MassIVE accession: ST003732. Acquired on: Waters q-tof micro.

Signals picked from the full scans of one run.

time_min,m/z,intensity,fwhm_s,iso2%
5.90,761.588,1.9e3,7,-
5.90,791.633,1.6e3,2,-
5.90,605.548,1.4e3,2,-
5.91,898.666,2.8e3,3,-
5.91,679.647,1.6e3,3,-
5.91,838.633,1.4e3,1,-
5.91,746.592,1.4e3,2,-
5.91,602.588,7.7e3,2,11
5.91,678.651,3.9e3,3,-
5.91,791.647,1.3e3,2,-
5.91,642.581,7.5e3,3,20
5.91,658.553,4.5e3,3,-
5.91,804.592,2.7e3,3,-
5.91,647.571,1.8e3,1,-
5.91,692.619,1.4e3,3,-
5.91,785.643,1.4e3,2,-
5.92,685.517,6.3e3,3,-
5.92,664.589,5.5e3,3,-
5.92,630.614,3.5e3,6,-
5.92,620.597,3.2e3,3,-
5.92,791.562,2.2e3,11,-
5.92,786.606,2.0e3,4,-
5.92,744.589,1.6e3,3,-
5.92,720.580,1.5e3,4,-
5.92,669.544,6.8e3,3,-
5.92,826.640,6.3e3,3,-
5.92,648.630,5.2e3,2,-
5.92,868.731,4.9e3,2,-
5.92,896.709,1.5e3,2,-
5.92,869.746,2.1e3,2,-
5.92,916.670,1.5e3,4,-
5.92,690.613,1.4e3,2,-
5.93,874.673,2.8e3,1,-
5.93,796.588,2.6e3,5,-
5.93,647.559,1.6e3,3,-
5.93,851.648,2.5e3,2,-
5.93,607.569,2.0e3,2,-
5.94,775.607,7.9e3,4,-
5.94,677.548,2.0e3,2,-
5.94,804.662,1.8e3,1,-
5.94,812.559,1.4e3,2,-
5.94,734.569,1.4e3,8,-
5.94,770.575,4.4e3,2,-
5.94,695.554,3.3e3,3,-
5.94,607.563,2.1e3,2,-
5.94,657.543,1.9e3,1,-
5.94,685.568,1.7e3,2,-
5.94,690.602,1.7e3,3,-
5.94,947.730,1.4e3,2,-
5.94,827.704,5.2e3,3,-
5.94,920.712,3.7e3,4,32
5.94,711.535,1.8e3,3,-
5.95,906.702,2.5e3,2,-
5.95,657.574,1.4e3,2,-
5.95,626.573,2.1e3,3,-
5.95,709.513,1.6e3,10,-
5.95,631.526,4.7e3,4,18
5.95,722.502,1.6e3,1,-
5.95,652.598,1.4e3,2,-
5.96,647.504,4.2e3,4,18
5.96,673.517,2.7e3,2,18
5.96,767.657,4.2e3,1,-
5.96,838.561,1.6e3,4,-
5.96,878.647,1.4e3,2,-
5.97,853.663,7.2e3,3,-
5.97,669.526,5.8e3,3,-
5.97,653.550,5.3e3,3,-
5.97,855.661,1.7e3,2,-
5.97,822.624,1.0e4,3,-
5.97,826.661,7.0e3,3,-
5.97,905.671,4.2e3,2,-
5.97,632.566,2.6e3,2,-
5.97,766.656,1.1e4,2,17
5.97,831.666,5.1e3,4,-
5.97,836.673,4.6e3,2,-
5.97,605.516,2.4e3,2,-
5.97,604.606,1.7e3,3,-
5.97,786.609,1.6e3,4,-
5.97,630.608,1.6e3,2,-
5.97,389.306,1.5e3,1,-
5.98,622.614,3.1e3,5,-
5.98,670.526,2.2e3,3,-
5.98,840.578,1.5e3,3,-
5.98,628.603,1.1e4,2,-
5.98,631.557,6.4e3,2,-
5.98,621.484,1.5e3,3,-
5.99,646.613,7.6e3,3,-
5.99,850.672,4.7e3,6,-
5.99,842.716,2.8e3,4,-
5.99,834.669,1.3e3,3,-
5.99,830.666,9.9e3,6,-
5.99,690.649,1.4e3,2,-
5.99,800.643,1.1e4,1,-
5.99,684.570,8.1e3,3,19
5.99,704.667,7.4e3,2,13
5.99,629.607,5.1e3,3,-
5.99,882.695,2.7e3,4,23
5.99,858.682,2.2e3,6,-
6.00,832.242,2.3e3,2,36
6.00,648.498,1.6e3,2,-
6.00,792.660,1.4e3,1,-
6.00,784.619,2.8e3,1,-
6.00,722.509,2.0e3,9,-
6.00,849.704,1.9e3,2,-
6.01,944.710,5.4e3,2,-
6.01,972.744,2.4e3,3,24
6.01,660.570,1.3e3,2,-
6.01,800.651,8.8e3,4,-
6.01,849.679,5.0e3,3,-
6.01,946.725,3.0e3,6,-
6.01,792.689,1.5e3,3,-
6.01,645.599,1.3e3,2,-
6.01,812.668,2.5e3,2,-
6.01,623.618,1.8e3,3,-
6.01,686.591,1.5e3,2,-
6.02,774.630,4.7e3,2,-
6.02,690.603,2.7e3,1,-
6.02,784.674,1.5e3,1,-
6.02,644.595,2.5e3,3,-
6.02,879.693,4.8e3,2,-
6.02,711.534,4.8e3,2,14
6.02,805.649,2.7e3,3,-
6.02,696.565,2.2e3,2,-
6.03,811.666,4.7e3,3,-
6.03,812.540,1.6e3,3,-
6.03,841.726,1.4e3,1,-
6.03,822.629,1.6e3,1,-
6.04,878.700,1.0e4,3,18
6.04,920.709,4.1e3,4,-
6.04,642.577,2.0e3,2,-
6.04,602.591,1.6e3,2,-
6.04,666.635,1.6e3,3,-
6.04,658.552,1.5e3,4,-
6.04,690.594,1.4e3,2,-
6.04,670.612,3.6e3,3,-
6.04,826.642,2.8e3,3,-
6.06,593.597,5.1e3,3,-
6.06,618.578,2.3e3,1,-
6.06,651.647,2.1e3,4,-
6.06,638.659,1.4e3,2,-
6.06,596.599,3.4e3,2,-
6.06,891.654,3.4e3,1,30
6.06,669.540,2.0e3,3,-
6.07,874.665,4.9e3,3,-
6.07,840.640,3.3e3,3,-
6.07,848.690,2.6e3,3,-
6.07,712.382,2.0e3,2,-
6.07,882.686,1.4e3,4,-
6.07,634.549,1.4e3,2,-
6.07,918.693,5.4e3,3,-
6.07,849.680,2.2e3,2,-
6.07,664.584,1.6e3,2,-
6.07,693.657,1.5e3,1,-
6.07,841.629,1.5e3,2,-
6.08,616.601,7.4e3,2,18
6.08,656.596,5.8e3,2,-
6.08,672.570,4.3e3,2,-
6.08,634.611,4.1e3,3,-
6.08,826.654,3.9e3,2,-
6.08,855.709,1.8e3,2,-
6.08,860.731,1.4e3,3,-
6.08,692.666,4.5e3,2,-
6.08,835.678,3.4e3,2,-
6.08,693.678,2.5e3,1,-
6.08,814.691,3.5e3,1,-
6.08,851.664,1.8e3,4,-
6.09,829.692,8.1e3,7,-
6.09,798.636,6.1e3,3,37
6.09,721.508,4.2e3,21,-
6.09,860.711,1.4e3,3,-
6.09,650.641,4.6e3,3,-
6.09,894.694,4.6e3,2,-
6.09,835.656,4.3e3,3,-
6.09,814.608,2.5e3,2,-
6.09,840.570,2.4e3,3,-
6.09,786.600,1.5e3,2,-
6.09,812.696,1.0e4,2,-
6.09,844.662,2.8e3,1,-
6.09,695.538,2.3e3,2,-
6.09,679.567,2.0e3,1,-
6.09,184.074,1.7e3,3,-
6.09,642.613,1.3e3,2,-
6.10,790.558,8.2e3,3,16
6.10,647.716,5.3e3,1,-
6.10,814.623,4.6e3,2,-
6.10,834.687,3.8e3,1,-
6.10,760.586,3.5e3,13,-
6.10,647.689,2.5e3,2,-
6.10,788.616,2.5e3,3,-
6.10,647.868,2.3e3,1,-
6.10,826.678,1.9e3,1,-
6.10,800.614,1.5e3,2,-
6.10,784.621,2.9e3,3,-
6.10,338.342,2.7e3,23,-
6.10,838.555,2.1e3,3,-
6.10,812.540,1.5e3,5,-
6.10,762.528,1.5e3,4,-
6.10,762.602,1.3e3,2,-
6.11,706.681,2.7e3,3,-
6.11,786.612,1.4e3,2,-
6.11,841.572,1.4e3,2,-
6.11,649.630,5.2e3,4,-
6.11,736.537,1.5e3,5,-
6.11,670.609,4.3e3,3,-
6.11,686.584,3.4e3,3,-
6.12,590.582,1.7e3,3,-
6.12,890.694,1.6e3,2,-
6.12,722.515,1.8e3,2,-
6.13,808.624,9.9e3,2,-
6.13,786.678,3.7e3,3,-
6.13,671.612,2.2e3,4,-
6.13,838.632,1.5e3,2,-
6.13,853.672,1.5e3,1,-
6.13,630.567,2.1e3,2,-
6.13,810.668,1.6e3,1,-
6.14,709.381,9.8e3,9,-
6.14,758.605,8.3e3,5,-
6.14,102.128,3.3e3,24,-
6.14,1184.075,1.7e3,2,-
6.14,563.540,9.8e3,4,10
6.14,750.407,8.7e3,9,55
6.14,645.534,3.9e3,1,-
6.14,854.688,1.8e3,2,-
6.14,581.549,8.5e3,4,-
6.14,629.547,1.8e3,3,-
6.15,946.726,4.9e3,2,25
6.15,711.381,4.9e3,8,-
6.15,710.384,4.0e3,9,-
6.15,1049.788,2.1e3,1,-
6.15,777.417,1.8e3,5,54
6.15,866.685,1.4e3,1,-
6.15,788.618,3.1e3,4,-
6.15,947.721,2.7e3,1,-
6.15,1158.061,2.6e3,2,-
6.15,657.595,2.2e3,2,-
6.15,772.657,1.9e3,2,-
6.15,780.588,1.5e3,3,-
6.15,1133.035,2.4e3,1,-
6.15,607.561,1.5e3,2,-
6.16,1048.774,2.4e3,3,-
6.16,593.490,6.4e3,2,19
6.16,1132.043,3.7e3,2,29
6.16,760.595,3.4e3,1,-
6.16,708.510,2.9e3,20,-
6.16,622.610,1.6e3,1,-
6.16,685.428,1.3e3,4,-
6.16,555.534,1.0e4,2,-
6.16,942.689,1.4e3,3,-
6.17,878.664,1.9e3,2,-
6.17,830.705,4.6e3,2,-
6.17,732.588,3.7e3,3,-
6.17,847.696,2.4e3,1,-
6.17,667.594,1.7e3,2,-
6.18,666.604,6.5e3,3,-
6.18,367.322,5.2e3,3,-
6.18,1200.070,2.5e3,3,-
6.18,753.403,1.5e3,2,-
6.18,876.646,4.2e3,2,-
6.18,631.566,2.4e3,6,-
6.18,671.559,1.0e4,3,-
6.18,647.551,3.9e3,3,-
6.18,829.716,2.9e3,2,-
6.18,831.709,1.9e3,2,-
6.18,786.648,1.4e3,3,-
6.18,631.558,1.3e3,2,-
6.19,667.606,3.3e3,5,-
6.19,902.733,2.0e3,2,-
6.19,882.641,1.6e3,1,-
6.19,713.537,1.4e3,2,-
6.19,866.663,1.0e4,4,21
6.19,687.531,6.2e3,3,27
6.19,780.669,3.5e3,2,-
6.19,934.650,1.9e3,3,-
6.19,798.682,7.7e3,2,24
6.19,960.664,2.2e3,2,-
6.19,836.636,1.9e3,2,-
6.19,654.617,1.8e3,2,-
6.19,633.631,1.5e3,2,-
6.20,928.745,2.5e3,2,-
6.20,919.695,1.8e3,3,-
6.20,909.641,1.4e3,1,-
6.20,606.554,4.0e3,5,-
6.20,616.594,1.8e3,2,-
6.20,690.688,1.5e3,2,-
6.20,760.612,5.9e3,4,-
6.20,632.633,4.4e3,3,15
6.20,668.613,3.9e3,3,-
6.20,597.544,2.6e3,2,-
6.20,827.695,2.1e3,3,-
6.21,623.559,3.4e3,4,-
6.21,918.692,2.9e3,4,-
6.21,605.549,9.7e3,4,-
6.21,339.290,7.3e3,4,-
6.21,784.625,1.9e3,3,-
6.21,1074.789,2.7e3,2,-
6.21,761.604,2.5e3,2,-
6.21,786.641,1.5e3,2,-
6.21,836.681,1.3e3,3,-
6.23,772.276,2.7e3,3,54
6.23,579.545,1.6e3,3,-
6.23,863.698,5.8e3,3,20
6.23,975.754,3.4e3,2,-
6.23,976.620,3.3e3,4,-
6.23,636.627,3.1e3,4,-
6.23,996.727,1.8e3,2,42
6.24,819.502,1.5e3,2,-
6.24,898.614,1.3e3,2,-
6.24,858.619,6.3e3,2,-
6.24,803.698,5.3e3,3,15
6.24,924.607,3.4e3,3,-
6.24,892.692,2.6e3,1,-
6.24,734.593,1.8e3,3,-
6.24,877.719,7.8e3,4,-
6.24,819.347,2.4e3,2,-
6.24,819.196,2.4e3,1,-
6.24,838.137,1.7e3,2,-
6.25,974.749,5.6e3,3,-
6.25,926.632,1.8e3,3,-
6.25,428.805,1.6e3,2,-
6.25,902.611,1.3e3,2,-
6.25,925.617,4.8e3,4,-
6.25,656.581,2.3e3,3,-
6.26,975.764,2.1e3,1,-
6.26,893.667,1.3e3,3,-
6.26,855.698,3.6e3,4,-
6.27,810.637,1.6e3,1,-
6.27,708.608,1.6e3,5,-
6.27,892.674,2.7e3,3,-
6.28,866.697,3.2e3,2,-
6.28,664.456,3.0e3,8,-
6.28,839.158,1.9e3,1,-
6.28,760.579,1.8e3,5,-
6.29,1024.773,5.6e3,2,29
6.29,866.716,1.8e3,2,-
6.29,921.644,1.3e3,2,-
6.29,879.670,3.0e3,4,-
6.29,855.652,2.1e3,3,-
6.29,802.645,1.5e3,1,-
6.30,184.074,4.1e3,6,-
6.30,973.658,2.2e3,2,-
6.30,674.633,1.7e3,1,-
6.30,427.327,1.7e3,3,-
6.30,873.750,1.6e3,3,-
6.30,841.715,7.2e3,2,-
6.30,878.664,4.8e3,3,-
6.30,791.662,2.6e3,2,-
6.30,850.632,2.4e3,2,-
6.30,858.678,1.4e3,2,-
6.31,692.666,6.4e3,2,18
6.31,790.668,4.7e3,2,-
6.31,656.633,2.5e3,2,-
6.32,949.742,3.9e3,3,-
6.32,904.714,2.0e3,2,-
6.32,974.756,8.7e3,7,25
6.32,696.621,2.0e3,4,-
6.33,338.340,2.3e3,3,-
6.33,948.741,6.4e3,4,-
6.33,923.726,1.9e3,3,-
6.33,734.617,1.3e3,3,-
6.33,729.543,1.5e3,2,-
6.34,852.647,8.0e3,3,-
6.34,646.600,3.0e3,2,-
6.34,671.533,1.8e3,2,-
6.34,680.666,1.0e4,2,-
6.34,655.566,1.8e3,2,-
6.34,633.580,1.8e3,1,-
6.35,860.696,2.9e3,2,-
6.35,655.556,1.9e3,3,-
6.35,671.540,1.8e3,2,-
6.35,666.648,1.9e3,2,-
6.35,1076.800,1.7e3,2,-
6.35,667.657,1.3e3,1,-
6.35,761.587,1.3e3,6,-
6.35,880.715,6.5e3,2,20
6.35,682.685,1.6e3,2,-
6.36,1050.789,6.0e3,2,17
6.37,632.624,2.9e3,3,-
6.37,688.591,2.8e3,2,-
6.37,1052.810,1.5e3,1,-
6.37,824.614,1.9e3,3,-
6.37,722.507,1.4e3,7,-
6.38,858.694,6.9e3,3,-
6.38,687.579,3.0e3,2,-
6.38,880.695,2.7e3,2,-
6.39,843.731,1.9e3,3,-
6.39,897.704,1.6e3,2,-
6.40,884.710,7.7e3,3,18
6.40,708.509,2.8e3,12,-
6.40,633.637,1.5e3,3,-
6.40,1022.756,1.3e3,3,-
6.41,854.691,3.1e3,3,-
6.41,870.746,4.0e3,2,-
6.41,828.676,3.1e3,2,-
6.41,843.720,2.1e3,2,-
6.41,972.741,2.4e3,2,-
6.42,854.702,2.1e3,1,-
6.42,896.724,1.6e3,1,-
6.42,697.550,1.4e3,3,-
6.42,818.653,4.1e3,2,-
6.42,831.596,2.4e3,2,-
